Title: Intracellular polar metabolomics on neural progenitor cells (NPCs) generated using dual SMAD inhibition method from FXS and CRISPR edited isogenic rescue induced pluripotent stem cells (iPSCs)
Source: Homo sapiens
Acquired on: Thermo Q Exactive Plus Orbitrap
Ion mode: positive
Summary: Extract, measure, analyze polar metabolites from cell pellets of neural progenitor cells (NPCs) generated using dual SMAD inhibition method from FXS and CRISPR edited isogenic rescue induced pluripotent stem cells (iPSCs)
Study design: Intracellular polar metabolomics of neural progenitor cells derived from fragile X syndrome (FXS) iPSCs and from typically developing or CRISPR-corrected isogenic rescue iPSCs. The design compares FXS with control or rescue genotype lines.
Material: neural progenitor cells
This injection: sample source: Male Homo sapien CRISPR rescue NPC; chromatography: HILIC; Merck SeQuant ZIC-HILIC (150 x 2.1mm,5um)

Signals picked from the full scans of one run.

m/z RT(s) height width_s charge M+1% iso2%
621.318 636 8.8e5 20 - - -
710.220 637 2.9e6 17 - - -
710.506 637 1.1e6 19 - - -
188.176 637 1.0e6 36 - - -
195.113 637 7.1e5 86 - - -
710.363 639 1.7e6 21 - - -
74.097 646 6.1e6 17 - - -
613.159 646 2.2e6 11 1 26 9
90.092 646 1.4e6 42 - - -
113.108 659 3.4e6 17 - - -
484.975 659 3.0e6 13 1 11 4
547.971 659 1.0e6 14 1 24 15
506.944 660 1.4e6 13 1 22 16
502.002 660 1.0e6 14 1 11 -
74.097 667 6.4e6 23 - - -
144.065 667 1.1e6 33 - - -
122.081 672 6.6e6 97 - - -
113.108 676 3.6e6 10 - - -
126.055 677 2.7e6 6 - - -
189.160 677 1.4e6 16 1 10 -
483.991 679 1.1e6 14 1 12 -
74.097 680 6.6e6 13 - - -
105.103 683 7.5e6 19 - - -
90.092 683 1.4e6 39 - - -
124.087 683 1.3e6 66 - - -
130.159 683 7.4e5 110 - - -
88.076 684 9.5e6 7 - - -
74.097 687 6.5e6 11 - - -
126.055 690 2.7e6 115 - - -
88.076 695 1.1e7 12 - - -
105.102 702 1.0e7 25 - - -
113.108 706 3.3e6 32 - - -
405.009 710 7.3e5 13 1 11 -
74.097 712 6.1e6 16 - - -
523.997 718 8.4e5 17 1 12 -
74.097 731 6.2e6 10 - - -
105.102 733 1.0e7 7 - - -
144.065 733 1.1e6 68 - - -
104.118 735 1.4e6 26 1 6 -
88.076 736 1.1e7 29 - - -
84.081 748 1.2e6 20 1 7 -
147.113 749 3.0e6 19 1 8 -
304.066 749 2.7e6 12 1 12 -
130.086 749 1.9e6 19 1 7 -
286.055 749 9.5e5 12 1 13 -
322.076 751 2.0e7 12 1 13 2
367.134 751 7.8e6 9 1 14 3
344.058 751 5.9e6 12 1 11 2
276.071 751 9.2e5 12 1 11 -
665.129 751 8.9e5 9 1 26 7
74.097 754 6.5e6 12 - - -
137.071 754 2.7e6 26 1 8 -
90.092 754 1.4e6 85 - - -
246.181 754 8.5e5 19 1 11 -
122.081 755 6.2e6 79 - - -
144.065 758 1.1e6 25 - - -
88.076 765 1.2e7 17 - - -
74.097 765 6.7e6 17 - - -
105.102 767 1.1e7 19 - - -
124.087 768 1.2e6 22 - - -
87.092 768 1.1e6 17 - - -
113.108 771 3.6e6 71 - - -
104.118 774 2.0e6 19 - - -
87.092 775 1.2e6 7 - - -
175.119 781 2.5e7 20 1 6 -
88.076 784 1.1e7 13 - - -
105.102 784 1.0e7 10 - - -
104.119 784 1.9e6 23 - - -
124.087 784 1.2e6 9 - - -
74.097 785 6.6e6 6 - - -
112.087 785 9.4e5 36 1 7 -
144.065 788 1.0e6 17 - - -
95.061 790 8.3e5 91 - - -
74.097 791 6.4e6 6 - - -
118.086 793 1.0e7 97 - - -
113.108 793 4.2e6 14 - - -
87.092 793 1.3e6 16 - - -
124.087 793 1.3e6 7 - - -
130.159 794 8.1e5 114 - - -
74.097 800 7.1e6 20 - - -
105.103 801 1.1e7 22 - - -
126.055 804 2.5e6 22 - - -
124.087 804 1.3e6 17 - - -
130.159 804 7.8e5 12 - - -
88.076 806 1.1e7 9 - - -
74.097 813 6.7e6 13 - - -
113.108 819 3.8e6 38 - - -
144.065 827 1.1e6 51 - - -
88.076 830 1.2e7 29 - - -
105.102 830 1.1e7 53 - - -
74.097 830 7.0e6 17 - - -
104.118 830 1.9e6 12 - - -
87.092 830 1.3e6 25 - - -
74.097 834 6.8e6 9 - - -
113.108 845 4.4e6 29 - - -
130.159 846 8.4e5 38 - - -
104.119 847 1.9e6 45 - - -
88.076 849 1.2e7 19 - - -
87.092 858 1.4e6 12 - - -
144.065 859 1.0e6 14 - - -
74.097 863 7.4e6 17 - - -
88.076 868 1.1e7 7 - - -
95.061 871 7.9e5 10 - - -
124.087 876 1.2e6 66 - - -
144.065 876 1.0e6 9 - - -
87.092 878 1.3e6 7 - - -
131.118 879 1.1e6 12 - - -
130.159 879 8.5e5 35 - - -
95.061 879 8.1e5 39 - - -
88.076 881 1.1e7 22 - - -
74.097 881 7.2e6 10 - - -
113.108 884 4.1e6 35 - - -
144.065 884 9.6e5 9 - - -
88.076 886 1.2e7 25 - - -
122.081 886 5.4e6 20 - - -
104.119 886 2.0e6 13 - - -
87.092 886 1.4e6 17 - - -
74.097 892 7.9e6 9 - - -
104.118 897 1.7e6 9 - - -
124.087 897 1.2e6 46 - - -
144.982 899 1.8e6 49 - - -
105.102 901 1.0e7 30 - - -
146.980 901 8.4e5 22 - - -
87.092 902 1.3e6 9 - - -
74.097 908 7.6e6 17 - - -
122.081 908 5.8e6 12 - - -
118.086 909 9.8e6 46 - - -
87.092 909 1.3e6 7 - - -
144.065 909 9.8e5 25 - - -
146.980 909 8.3e5 14 1 6 -
88.076 911 1.1e7 9 - - -
113.108 915 3.9e6 38 - - -
87.092 920 1.3e6 10 - - -
104.119 921 1.8e6 43 - - -
95.061 921 8.4e5 10 - - -
131.118 927 1.1e6 53 - - -
124.087 928 1.1e6 6 - - -
88.076 937 1.2e7 20 - - -
105.103 937 9.8e6 22 - - -
118.086 937 9.4e6 20 - - -
124.087 937 1.2e6 23 - - -
95.061 937 9.1e5 59 - - -
111.092 937 7.2e5 53 - - -
87.092 938 1.4e6 35 - - -
144.065 940 1.0e6 22 - - -
72.081 944 1.8e6 203 - - -
144.065 954 9.1e5 16 - - -
72.081 956 1.7e6 9 - - -
130.159 956 9.5e5 100 - - -
113.108 959 4.4e6 27 - - -
87.092 960 1.3e6 6 - - -
88.076 964 1.1e7 9 - - -
74.097 964 8.6e6 9 - - -
105.103 966 9.3e6 17 - - -
113.108 967 3.7e6 16 - - -
111.092 967 7.2e5 20 - - -
104.119 969 1.7e6 32 - - -
88.076 973 1.2e7 16 - - -
144.065 976 8.7e5 16 - - -
87.092 980 1.5e6 19 - - -
111.092 985 7.1e5 12 - - -
74.097 986 7.8e6 9 - - -
87.092 987 1.5e6 7 - - -
